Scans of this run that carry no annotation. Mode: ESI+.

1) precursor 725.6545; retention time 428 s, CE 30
```text
(61.9822 | 235)
(135.9856 | 308)
(171.0378 | 244)
(179.1273 | 266)
(254.9402 | 277)
(302.7802 | 295)
(302.7982 | 324)
(384.3253 | 999)
(395.2358 | 273)
(445.4776 | 259)
(500.3849 | 292)
(594.9547 | 325)
(645.6274 | 318)
```

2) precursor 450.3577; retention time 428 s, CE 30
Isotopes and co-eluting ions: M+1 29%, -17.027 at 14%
```text
(71.0860 | 999)
(108.9449 | 780)
(150.1453 | 805)
(171.9634 | 846)
(207.9483 | 978)
(344.8537 | 908)
(382.8433 | 888)
```

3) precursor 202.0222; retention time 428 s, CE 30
```text
(89.8957 | 89)
(101.8540 | 110)
(104.9759 | 90)
(107.0856 | 169)
(110.0305 | 84)
(149.0959 | 186)
(167.1065 | 327)
(170.1173 | 145)
(179.0064 | 999)
(202.0223 | 277)
```

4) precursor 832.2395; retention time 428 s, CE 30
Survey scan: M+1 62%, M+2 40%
```text
(63.9452 | 477)
(114.0877 | 467)
(130.0708 | 496)
(150.0226 | 498)
(198.0760 | 509)
(265.9813 | 508)
(302.8001 | 999)
(590.2744 | 566)
(675.6129 | 559)
```

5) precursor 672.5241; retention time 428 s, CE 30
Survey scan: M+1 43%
```text
(61.9852 | 470)
(67.0963 | 464)
(89.0600 | 608)
(133.0856 | 999)
(136.0945 | 579)
(289.7887 | 489)
(375.7401 | 566)
(425.6558 | 488)
```

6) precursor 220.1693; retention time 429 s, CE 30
```text
(50.0556 | 90)
(159.8088 | 127)
(214.8636 | 353)
(220.1693 | 999)
```

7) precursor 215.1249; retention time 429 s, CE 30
```text
(129.1687 | 115)
(159.8081 | 147)
(164.9902 | 128)
(215.1252 | 999)
```

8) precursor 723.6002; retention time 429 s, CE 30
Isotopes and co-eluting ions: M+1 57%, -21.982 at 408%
```text
(70.1025 | 32)
(72.9809 | 31)
(75.9114 | 38)
(95.0267 | 34)
(102.1088 | 30)
(160.8051 | 31)
(194.1994 | 35)
(210.9151 | 246)
(210.9282 | 150)
(302.7934 | 95)
(555.0889 | 36)
(577.0564 | 42)
(604.6599 | 37)
(723.5995 | 999)
```

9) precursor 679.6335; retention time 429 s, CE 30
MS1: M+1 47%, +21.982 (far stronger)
```text
(62.0014 | 871)
(76.9212 | 848)
(105.8457 | 896)
(234.1651 | 799)
(300.8058 | 787)
(302.7932 | 934)
(381.3837 | 999)
(643.2850 | 859)
```

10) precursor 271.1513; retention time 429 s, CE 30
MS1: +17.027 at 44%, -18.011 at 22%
```text
(51.0188 | 205)
(56.0119 | 217)
(108.9084 | 267)
(128.9469 | 203)
(201.9197 | 240)
(210.0209 | 224)
(210.9729 | 263)
(264.8621 | 226)
(271.1512 | 999)
```

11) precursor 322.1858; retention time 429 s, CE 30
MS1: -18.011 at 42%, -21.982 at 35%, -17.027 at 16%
```text
(52.9238 | 361)
(87.2398 | 341)
(93.3839 | 339)
(116.1638 | 386)
(126.5781 | 365)
(143.8066 | 362)
(171.1376 | 396)
(185.6203 | 371)
(212.6117 | 430)
(212.6170 | 423)
(214.6629 | 480)
(214.6729 | 999)
(214.6853 | 456)
```

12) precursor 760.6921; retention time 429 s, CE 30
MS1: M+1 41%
```text
(89.0601 | 124)
(141.9346 | 137)
(183.0034 | 108)
(302.7858 | 382)
(308.3073 | 113)
(384.3257 | 999)
(401.3512 | 240)
(493.3739 | 118)
(496.8744 | 120)
(548.0753 | 147)
(561.1844 | 130)
(723.5057 | 140)
```

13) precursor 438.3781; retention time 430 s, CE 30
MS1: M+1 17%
```text
(56.0808 | 499)
(89.0600 | 999)
(100.1021 | 496)
(214.9656 | 533)
(288.6830 | 708)
(294.0134 | 624)
(302.7917 | 813)
```

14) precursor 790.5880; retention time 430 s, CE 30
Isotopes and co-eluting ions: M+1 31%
```text
(67.0111 | 309)
(80.9825 | 367)
(107.0668 | 287)
(115.0488 | 324)
(123.9851 | 357)
(133.0857 | 531)
(184.0734 | 525)
(188.8385 | 306)
(215.1449 | 999)
(302.7884 | 399)
(526.5122 | 396)
```

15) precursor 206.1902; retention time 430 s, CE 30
```text
(125.9530 | 87)
(132.8216 | 77)
(136.8266 | 75)
(183.0008 | 70)
(188.1071 | 116)
(206.1899 | 999)
```

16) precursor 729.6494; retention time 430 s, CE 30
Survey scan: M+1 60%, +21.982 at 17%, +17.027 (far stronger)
```text
(62.0348 | 165)
(110.0883 | 139)
(154.8228 | 139)
(156.9437 | 149)
(191.8388 | 163)
(211.8627 | 206)
(211.8819 | 999)
(266.1840 | 138)
(302.7847 | 260)
(323.7753 | 138)
(334.1128 | 143)
(337.3359 | 149)
(368.9103 | 146)
(376.0347 | 157)
(384.3255 | 166)
(409.8536 | 164)
(412.3554 | 297)
```

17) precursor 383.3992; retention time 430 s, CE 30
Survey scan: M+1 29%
```text
(70.9171 | 287)
(71.8975 | 345)
(150.8080 | 293)
(214.0709 | 999)
(246.0945 | 273)
(281.8785 | 309)
(372.9641 | 316)
```

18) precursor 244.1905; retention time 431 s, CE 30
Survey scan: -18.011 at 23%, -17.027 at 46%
```text
(51.8167 | 291)
(55.9118 | 308)
(58.5693 | 301)
(77.2247 | 278)
(105.2465 | 315)
(132.4093 | 367)
(159.7586 | 423)
(214.6679 | 999)
(221.0338 | 386)
```

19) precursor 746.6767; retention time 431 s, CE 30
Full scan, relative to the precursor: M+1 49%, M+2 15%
```text
(80.0077 | 21)
(89.0601 | 38)
(105.0699 | 52)
(117.0700 | 35)
(131.0854 | 33)
(133.0855 | 32)
(184.0735 | 22)
(187.1476 | 24)
(215.1784 | 24)
(302.7801 | 40)
(302.8005 | 52)
(355.2989 | 126)
(367.2991 | 49)
(384.3254 | 999)
(384.3537 | 45)
(385.3289 | 49)
(401.3521 | 349)
(520.9925 | 20)
(644.3685 | 22)
(701.7241 | 32)
(722.3344 | 22)
```

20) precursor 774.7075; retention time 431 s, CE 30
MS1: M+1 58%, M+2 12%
```text
(56.0037 | 71)
(62.0730 | 81)
(74.0969 | 999)
(101.0542 | 79)
(107.9981 | 69)
(108.1291 | 65)
(146.8452 | 74)
(178.9630 | 73)
(263.0624 | 74)
(265.8902 | 66)
(280.2050 | 89)
(302.7924 | 182)
(384.3257 | 343)
(401.3509 | 81)
```

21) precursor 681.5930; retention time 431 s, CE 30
```text
(62.0609 | 20)
(100.1123 | 288)
(105.0700 | 39)
(211.1518 | 36)
(211.1642 | 156)
(223.7539 | 23)
(302.7856 | 34)
(364.3568 | 265)
(370.8338 | 21)
(381.3830 | 999)
(645.6275 | 277)
```

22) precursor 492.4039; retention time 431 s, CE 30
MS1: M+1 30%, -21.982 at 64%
```text
(62.0279 | 187)
(74.0970 | 657)
(126.8607 | 176)
(156.8215 | 223)
(192.8855 | 160)
(212.1279 | 999)
(212.1409 | 349)
(234.1265 | 205)
(249.2391 | 181)
(270.2426 | 474)
(302.7874 | 346)
```

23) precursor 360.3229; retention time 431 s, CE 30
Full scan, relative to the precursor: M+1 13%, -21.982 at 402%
```text
(52.9951 | 683)
(136.9677 | 663)
(224.1611 | 716)
(234.1265 | 645)
(260.0643 | 694)
(278.2387 | 700)
(302.7871 | 999)
```

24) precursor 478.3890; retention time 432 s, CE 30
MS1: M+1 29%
```text
(60.0814 | 999)
(63.9180 | 364)
(79.8778 | 392)
(118.9288 | 432)
(284.0898 | 346)
```

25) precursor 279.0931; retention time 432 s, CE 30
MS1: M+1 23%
```text
(56.9398 | 60)
(65.0300 | 60)
(71.0355 | 70)
(134.9153 | 58)
(149.0230 | 86)
(175.7916 | 65)
(180.0878 | 57)
(240.8071 | 58)
(261.2664 | 62)
(264.1469 | 67)
(279.0928 | 999)
```

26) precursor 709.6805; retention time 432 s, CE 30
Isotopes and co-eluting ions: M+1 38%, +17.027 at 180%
```text
(93.1038 | 355)
(113.1106 | 379)
(198.1307 | 296)
(214.1585 | 487)
(214.1704 | 999)
(219.1664 | 301)
(318.1662 | 338)
(525.4197 | 340)
(563.0441 | 401)
```

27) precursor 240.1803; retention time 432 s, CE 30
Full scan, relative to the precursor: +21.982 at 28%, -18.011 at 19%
```text
(62.0009 | 397)
(64.0280 | 327)
(73.0289 | 615)
(89.0600 | 999)
(96.8673 | 338)
(195.1225 | 766)
(198.1494 | 334)
(217.0389 | 563)
```

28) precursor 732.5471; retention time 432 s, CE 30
```text
(89.0601 | 327)
(133.0859 | 363)
(302.7921 | 999)
(384.3249 | 490)
(559.1316 | 277)
```

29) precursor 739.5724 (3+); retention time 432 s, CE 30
```text
(153.9752 | 113)
(160.6380 | 98)
(214.9421 | 103)
(249.7772 | 102)
(281.1284 | 104)
(302.7897 | 484)
(373.5399 | 103)
(442.4129 | 121)
(449.1551 | 108)
(543.4767 | 119)
(700.1202 | 119)
(702.1783 | 147)
(739.5780 | 999)
(850.6906 | 123)
(1533.9044 | 166)
(1842.5800 | 145)
(2015.7893 | 147)
```

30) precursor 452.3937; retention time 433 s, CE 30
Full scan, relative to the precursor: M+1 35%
```text
(82.0707 | 670)
(89.0600 | 986)
(108.0374 | 611)
(211.2616 | 722)
(221.7781 | 748)
(231.2830 | 781)
(302.7965 | 999)
(324.1573 | 927)
(425.4658 | 811)
```

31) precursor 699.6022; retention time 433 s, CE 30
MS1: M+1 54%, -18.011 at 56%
```text
(62.0851 | 497)
(87.8869 | 410)
(104.9549 | 365)
(122.0962 | 458)
(189.9225 | 428)
(190.1757 | 448)
(194.2136 | 379)
(288.2059 | 392)
(302.7993 | 892)
(384.3250 | 999)
(400.3221 | 585)
(419.3110 | 383)
(482.6552 | 388)
```

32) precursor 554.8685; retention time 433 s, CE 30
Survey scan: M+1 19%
```text
(69.9605 | 202)
(81.9108 | 223)
(90.1262 | 245)
(104.1121 | 249)
(275.2201 | 228)
(298.1826 | 255)
(302.7914 | 999)
(324.9542 | 235)
(355.2200 | 208)
(381.7976 | 243)
(435.5347 | 278)
(536.0461 | 233)
```

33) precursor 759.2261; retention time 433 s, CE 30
```text
(98.0972 | 899)
(123.0562 | 858)
(152.8236 | 919)
(195.1999 | 902)
(277.7962 | 940)
(296.3025 | 828)
(416.0383 | 960)
(519.3003 | 999)
```

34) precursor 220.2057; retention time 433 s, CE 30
```text
(52.3457 | 88)
(53.7297 | 85)
(57.1700 | 88)
(67.2810 | 93)
(112.4168 | 107)
(159.7617 | 91)
(214.6740 | 256)
(220.2058 | 999)
```

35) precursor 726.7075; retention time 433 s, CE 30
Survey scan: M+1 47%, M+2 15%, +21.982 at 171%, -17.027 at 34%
```text
(60.9580 | 302)
(63.0123 | 300)
(302.7920 | 819)
(328.2429 | 330)
(364.3559 | 367)
(376.7274 | 334)
(381.3830 | 999)
(384.3241 | 420)
(419.4718 | 342)
(631.9370 | 361)
```

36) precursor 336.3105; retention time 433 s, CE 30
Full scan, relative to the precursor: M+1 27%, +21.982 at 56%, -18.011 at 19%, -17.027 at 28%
```text
(57.9063 | 925)
(194.9045 | 944)
(229.8503 | 999)
(302.7815 | 895)
```

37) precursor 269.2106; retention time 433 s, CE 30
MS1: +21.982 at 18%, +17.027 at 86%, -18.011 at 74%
```text
(62.0338 | 262)
(121.9966 | 198)
(162.1181 | 190)
(197.8741 | 190)
(210.1468 | 202)
(211.8836 | 561)
(211.8962 | 999)
(231.0545 | 184)
(235.9138 | 192)
(255.3158 | 180)
```

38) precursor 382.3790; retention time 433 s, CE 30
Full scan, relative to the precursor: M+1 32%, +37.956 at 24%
```text
(61.9824 | 278)
(67.6288 | 294)
(82.7994 | 318)
(123.3158 | 312)
(126.5172 | 319)
(158.5577 | 306)
(191.1053 | 327)
(214.6669 | 999)
(214.6781 | 423)
(221.2998 | 341)
(302.7860 | 464)
```

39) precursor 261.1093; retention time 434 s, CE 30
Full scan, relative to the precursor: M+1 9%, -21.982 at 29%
```text
(76.9611 | 314)
(80.0821 | 248)
(198.2480 | 267)
(234.0227 | 266)
(261.1097 | 999)
```

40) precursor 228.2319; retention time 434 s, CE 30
```text
(53.9071 | 83)
(84.9603 | 225)
(139.9693 | 108)
(149.0595 | 230)
(172.9035 | 98)
(205.0396 | 179)
(212.8705 | 101)
(228.2318 | 999)
```

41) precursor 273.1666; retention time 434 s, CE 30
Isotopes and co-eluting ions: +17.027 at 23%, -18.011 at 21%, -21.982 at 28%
```text
(99.8682 | 153)
(113.8489 | 175)
(135.0088 | 136)
(174.0002 | 162)
(180.0252 | 152)
(213.1846 | 146)
(236.1898 | 144)
(253.8463 | 138)
(255.1736 | 143)
(273.1668 | 999)
```

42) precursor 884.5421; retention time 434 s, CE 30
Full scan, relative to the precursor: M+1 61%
```text
(83.0818 | 406)
(91.8584 | 435)
(92.0752 | 520)
(154.8485 | 469)
(257.8842 | 489)
(275.2715 | 503)
(302.7913 | 999)
(358.4151 | 487)
(401.2903 | 473)
(442.3658 | 472)
(442.4089 | 466)
(542.0660 | 506)
(578.3463 | 536)
(588.3519 | 547)
(634.4174 | 549)
```

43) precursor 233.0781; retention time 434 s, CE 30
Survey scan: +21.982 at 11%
```text
(50.6669 | 288)
(52.1942 | 278)
(62.1425 | 379)
(67.7829 | 284)
(76.6703 | 348)
(89.1293 | 295)
(91.8527 | 305)
(110.5091 | 273)
(124.7059 | 304)
(128.6657 | 295)
(188.4520 | 277)
(204.0599 | 291)
(233.0782 | 999)
```

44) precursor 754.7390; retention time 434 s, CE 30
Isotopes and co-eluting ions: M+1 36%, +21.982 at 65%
```text
(52.8448 | 200)
(58.2767 | 233)
(63.3207 | 242)
(66.8155 | 245)
(69.7762 | 254)
(73.7838 | 241)
(90.5805 | 199)
(110.2606 | 252)
(117.7270 | 236)
(130.6832 | 227)
(143.2029 | 212)
(143.4913 | 222)
(208.5392 | 235)
(214.5623 | 999)
(262.9320 | 222)
(302.7923 | 322)
(375.9646 | 299)
```

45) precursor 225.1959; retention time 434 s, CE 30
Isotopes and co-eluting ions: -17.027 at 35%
```text
(58.9495 | 168)
(65.0139 | 168)
(69.8861 | 178)
(89.9072 | 171)
(100.1122 | 248)
(103.0374 | 180)
(148.0330 | 195)
(214.1405 | 761)
(225.1956 | 999)
```

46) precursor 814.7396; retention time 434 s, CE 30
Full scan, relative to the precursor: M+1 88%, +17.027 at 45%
```text
(77.9583 | 437)
(96.9657 | 337)
(114.1277 | 999)
(177.0216 | 379)
(184.0725 | 548)
(302.7891 | 746)
(347.3356 | 497)
(433.4756 | 466)
```

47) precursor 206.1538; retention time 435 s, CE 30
```text
(70.0133 | 61)
(103.9720 | 59)
(108.0068 | 70)
(156.0000 | 63)
(183.0376 | 165)
(188.1066 | 63)
(194.8942 | 61)
(206.1538 | 999)
```

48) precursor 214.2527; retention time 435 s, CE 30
```text
(61.9879 | 144)
(71.0716 | 157)
(94.0243 | 146)
(191.0237 | 924)
(214.2523 | 999)
```

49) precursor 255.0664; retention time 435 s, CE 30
```text
(51.0190 | 378)
(57.0774 | 325)
(81.9583 | 422)
(121.9663 | 430)
(124.0026 | 346)
(128.8647 | 351)
(154.9537 | 453)
(177.0088 | 870)
(196.2402 | 402)
(231.8901 | 426)
(255.0665 | 999)
```

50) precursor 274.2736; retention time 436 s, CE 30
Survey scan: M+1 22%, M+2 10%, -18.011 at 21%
```text
(70.8812 | 31)
(70.9702 | 35)
(110.9012 | 28)
(162.0228 | 31)
(173.0532 | 31)
(211.1573 | 44)
(211.1743 | 338)
(211.1850 | 71)
(231.8750 | 30)
(274.2736 | 999)
```

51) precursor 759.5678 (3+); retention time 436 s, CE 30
```text
(164.6044 | 306)
(168.5905 | 304)
(214.4242 | 999)
(248.8977 | 315)
(299.0607 | 338)
(302.7870 | 512)
(596.6383 | 306)
(696.7748 | 340)
(954.7722 | 415)
(1103.2185 | 351)
(1568.8219 | 389)
```

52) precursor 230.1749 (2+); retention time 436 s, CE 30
```text
(52.8790 | 373)
(57.6967 | 372)
(61.9805 | 527)
(65.6108 | 438)
(73.2595 | 414)
(73.8128 | 392)
(74.9175 | 445)
(78.9068 | 406)
(98.8504 | 362)
(106.6805 | 384)
(132.3593 | 427)
(147.0501 | 999)
(154.0492 | 397)
(167.9421 | 402)
(172.0217 | 423)
(195.1378 | 903)
(206.3055 | 363)
(211.2200 | 403)
(213.1123 | 570)
(215.1468 | 846)
(227.5430 | 466)
(302.7995 | 481)
```

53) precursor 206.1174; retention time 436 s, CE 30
```text
(58.9752 | 182)
(73.0289 | 217)
(125.1618 | 185)
(134.9624 | 194)
(183.0378 | 408)
(188.1068 | 235)
(206.1173 | 999)
```

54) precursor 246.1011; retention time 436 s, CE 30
```text
(50.9656 | 410)
(84.9600 | 999)
(100.0565 | 361)
(135.0440 | 362)
(181.8917 | 362)
(195.1663 | 368)
```

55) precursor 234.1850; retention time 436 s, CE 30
```text
(73.0288 | 197)
(82.9222 | 103)
(107.9284 | 101)
(121.9044 | 117)
(148.1909 | 97)
(188.0915 | 201)
(209.9309 | 118)
(234.1849 | 999)
```

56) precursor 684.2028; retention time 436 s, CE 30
```text
(55.9902 | 352)
(61.9805 | 336)
(101.0281 | 406)
(102.0845 | 398)
(262.1723 | 401)
(278.1660 | 414)
(297.1255 | 436)
(302.7862 | 747)
(328.8816 | 399)
(346.3528 | 416)
(382.3857 | 458)
(384.3253 | 999)
(385.3299 | 706)
(592.9746 | 429)
(649.6478 | 522)
```

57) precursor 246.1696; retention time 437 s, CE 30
```text
(53.9854 | 274)
(61.9824 | 292)
(84.9601 | 649)
(119.9002 | 256)
(143.9963 | 339)
(169.0858 | 358)
(173.1528 | 320)
(215.0469 | 999)
(215.0593 | 543)
```

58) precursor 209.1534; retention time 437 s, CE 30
```text
(84.9605 | 401)
(114.9246 | 343)
(149.0232 | 599)
(149.1323 | 385)
(209.1531 | 999)
```

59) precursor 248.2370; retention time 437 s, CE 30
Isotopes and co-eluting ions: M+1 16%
```text
(61.8884 | 130)
(91.0726 | 127)
(94.9523 | 138)
(153.9127 | 115)
(171.1884 | 146)
(248.2372 | 999)
```

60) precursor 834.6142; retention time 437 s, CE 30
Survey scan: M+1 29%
```text
(58.9285 | 400)
(149.9497 | 481)
(302.7923 | 999)
(451.2900 | 609)
(458.2664 | 568)
(589.8494 | 568)
```

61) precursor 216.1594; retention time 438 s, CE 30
```text
(62.0556 | 143)
(74.9496 | 120)
(90.9974 | 125)
(123.8523 | 115)
(181.1214 | 204)
(193.0222 | 415)
(193.0394 | 140)
(199.0960 | 125)
(211.2406 | 251)
(211.2504 | 999)
(211.2640 | 319)
```

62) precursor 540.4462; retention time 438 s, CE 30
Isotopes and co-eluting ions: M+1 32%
```text
(62.0913 | 438)
(89.0602 | 799)
(108.9347 | 312)
(133.0857 | 690)
(182.0580 | 308)
(233.8359 | 329)
(234.1394 | 315)
(236.7793 | 316)
(270.0971 | 358)
(302.7894 | 999)
(347.1020 | 335)
(358.3307 | 389)
```

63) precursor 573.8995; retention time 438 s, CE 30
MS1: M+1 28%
```text
(50.8958 | 242)
(214.9894 | 999)
(230.7970 | 235)
(296.0023 | 316)
(302.7884 | 266)
(327.9628 | 239)
(411.3243 | 255)
(524.3287 | 249)
```

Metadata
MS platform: Thermo Q Exactive HF-X Orbitrap
Preparation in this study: Cells treated 24 h, MTBE/methanol lipid extraction with SPLASH LIPIDOMIX internal standard; reversed phase C30 LC, Q Exactive HF-X, polarity switching, MS 200-1400 m/z.
This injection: method: data-dependent MS2, positive mode; run type: pooled QC; material: Hep3B Cells; chromatography: Reversed phase; Thermo Accucore C30 (150 x 2.1mm,2.6um)
Study: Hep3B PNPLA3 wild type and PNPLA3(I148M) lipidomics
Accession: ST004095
